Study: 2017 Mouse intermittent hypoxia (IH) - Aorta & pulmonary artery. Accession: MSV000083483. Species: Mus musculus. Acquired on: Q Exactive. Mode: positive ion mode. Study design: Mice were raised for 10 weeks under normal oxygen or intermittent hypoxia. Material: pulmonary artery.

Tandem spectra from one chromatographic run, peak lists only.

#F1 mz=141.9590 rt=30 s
102.9705:46 88.0233:466 84.9599:219 79.0182:999 70.0130:155 56.9653:95

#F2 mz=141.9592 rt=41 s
88.0233:445 84.9599:67 79.0181:999 70.0130:155 56.9653:75

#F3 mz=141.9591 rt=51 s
88.0233:451 84.9599:82 79.0182:999 70.0130:145 56.9654:83

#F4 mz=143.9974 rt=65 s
122.0197:120 121.9666:37 120.9813:53 120.0240:32 102.9705:118 88.0233:530 84.9599:546 81.0146:46 79.0182:999 70.0130:137 56.9654:122

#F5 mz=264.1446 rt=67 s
242.9586:76 240.9104:139 222.9196:45 222.8993:70 213.9797:157 199.9910:73 195.9691:458 190.9636:340 190.9557:44 181.9798:56 176.9456:60 172.9529:999 158.9967:60 154.9424:408 144.9815:45 144.0482:208 136.9319:55 135.0034:165 122.0717:958 98.9753:52 84.9600:164 57.0704:45

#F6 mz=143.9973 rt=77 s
122.0197:112 121.9666:42 120.9813:41 102.9705:101 88.0233:500 84.9599:466 81.0145:46 79.0181:999 70.0130:139 56.9653:126

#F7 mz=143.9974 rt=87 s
122.0197:90 121.9666:31 102.9705:64 88.0233:487 84.9599:291 81.0146:49 79.0182:999 70.0130:144 56.9654:130

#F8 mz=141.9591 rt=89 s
88.0233:378 84.9599:34 79.0181:999 70.0130:172 56.9653:76

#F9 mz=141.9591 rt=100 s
88.0232:354 79.0181:999 70.0129:175 56.9653:82

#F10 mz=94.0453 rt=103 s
81.0333:46 80.0346:227 72.0282:160 71.0295:999 67.0546:33

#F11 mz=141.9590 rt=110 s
88.0232:354 79.0181:999 70.0129:181 56.9653:87

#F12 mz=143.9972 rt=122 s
122.0196:63 121.9665:31 88.0233:470 84.9599:73 81.0145:46 79.0181:999 70.0129:148 56.9653:126

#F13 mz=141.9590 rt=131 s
88.0233:406 79.0181:999 70.0129:171 56.9653:88

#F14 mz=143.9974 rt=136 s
122.0196:48 88.0233:502 84.9599:37 81.0145:48 79.0181:999 70.0129:142 56.9653:129

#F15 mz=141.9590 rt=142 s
88.0233:417 79.0181:999 70.0129:172 56.9653:91

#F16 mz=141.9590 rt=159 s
88.0232:403 79.0181:999 70.0129:160 56.9653:89

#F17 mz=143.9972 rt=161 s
122.0196:46 88.0233:492 81.0145:48 79.0181:999 70.0129:155 56.9653:155

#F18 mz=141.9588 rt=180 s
102.0340:37 88.0233:370 79.0181:999 70.0129:178 56.9653:88

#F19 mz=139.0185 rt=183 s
121.0401:40 116.9722:66 116.9666:43 116.0023:39 114.0893:34 113.9641:43 99.0555:36 98.9844:277 97.9916:63 74.0968:389 72.9375:51 56.9654:999

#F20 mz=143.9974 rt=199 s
122.0197:31 102.0341:38 88.0233:448 81.0146:49 79.0182:999 70.0130:161 56.9653:154

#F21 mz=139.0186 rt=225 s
131.9750:31 116.9724:125 116.0023:40 113.9641:58 99.0555:39 98.9844:320 97.9916:68 74.0968:189 72.9376:45 56.9654:999

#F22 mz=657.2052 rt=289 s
618.1835:59 617.1807:452 616.1779:999 558.1671:149 557.1640:335 498.1506:72

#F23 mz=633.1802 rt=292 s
616.1749:50 572.1822:233 571.1800:502 557.1600:69 556.1541:163 555.1476:142 500.1568:45 499.1538:340 498.1506:999 497.1426:80 483.1276:61 86.0965:30

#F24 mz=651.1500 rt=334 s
651.1462:128 616.1737:99 615.1700:221 557.1626:44 556.1551:34 542.1424:86 265.2721:47 264.2688:58 185.0775:70 184.0740:999 125.0003:42 89.0599:38 86.0966:116

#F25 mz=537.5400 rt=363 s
537.5372:38 300.3095:46 299.3060:227 283.2828:194 282.2795:999 281.2954:298 264.2688:166

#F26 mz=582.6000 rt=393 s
538.5402:43 537.5378:133 300.3096:49 299.3062:257 283.2831:189 282.2797:999 281.2957:365

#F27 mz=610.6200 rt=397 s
566.5709:88 565.5677:204 328.3408:46 327.3375:213 311.3145:174 310.3111:874 309.3269:289 300.3099:49 299.3062:228 283.2831:175 282.2796:999 281.2956:317 264.2691:90

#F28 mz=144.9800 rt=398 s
144.9827:249 123.9649:218 121.9666:999 103.9558:97 85.0398:46 64.9277:35 62.9295:179 59.0609:109

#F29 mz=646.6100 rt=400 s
282.2801:64 280.2639:116 265.2727:82 264.2692:532 263.2570:183 262.2534:999 252.2690:50 250.2534:85 95.0857:46 82.0654:89 81.0702:44 67.0547:38

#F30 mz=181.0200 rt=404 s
171.9781:89 164.0823:51 148.9622:150 141.9839:106 141.0665:37 140.9964:104 140.0825:71 139.9886:884 139.0985:45 138.1033:43 125.9728:36 118.9678:173 116.9723:999 99.0555:46 98.9615:82 57.9353:55

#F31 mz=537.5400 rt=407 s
537.5383:35 300.3097:43 299.3062:198 283.2831:203 282.2797:999 281.2956:279

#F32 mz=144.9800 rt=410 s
144.9827:250 123.9649:222 121.9666:999 103.9558:99 85.0399:49 64.9277:32 62.9296:188 59.0609:119

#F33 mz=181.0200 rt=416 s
171.9781:101 164.0823:47 148.9622:135 141.9839:107 141.0665:37 140.9964:99 140.0825:55 139.9886:872 139.0985:37 138.1033:37 125.9728:38 118.9679:191 116.9723:999 98.9615:76 59.0609:31 57.9354:49

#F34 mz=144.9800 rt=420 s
144.9827:224 123.9649:222 121.9666:999 103.9558:104 85.0399:42 64.9277:33 62.9296:173 59.0609:110

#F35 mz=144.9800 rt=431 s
144.9827:210 123.9649:222 121.9666:999 103.9558:97 85.0398:43 64.9277:33 62.9296:178 59.0609:103

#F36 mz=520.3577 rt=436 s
481.3493:187 480.3456:999 419.2363:92 364.1750:54 363.1723:128 307.1101:100 251.0475:80 184.0742:32 95.0858:34 90.9768:33 81.0701:33 57.0704:49

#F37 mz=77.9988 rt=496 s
67.5103:195 63.9982:202 61.0401:101 61.0111:76 60.0449:456 56.9653:999

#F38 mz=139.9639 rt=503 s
131.9747:177 130.9670:31 120.0240:96 118.9677:149 116.9723:65 113.9640:571 102.9705:68 97.0286:44 90.9478:168 88.9322:35 88.0233:586 84.9599:618 79.0181:999 72.9375:517 70.0130:126 56.9653:98 56.9427:243

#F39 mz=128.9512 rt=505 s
113.9640:318 111.9686:44 96.0094:87 87.0042:999 86.0065:72 77.9990:82

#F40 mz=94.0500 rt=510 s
81.0334:33 80.0347:263 72.0282:143 71.0295:999 67.0546:51

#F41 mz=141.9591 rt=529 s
120.0239:35 113.9640:38 88.0233:447 84.9599:94 79.0181:999 72.9374:34 70.0129:150 56.9653:85
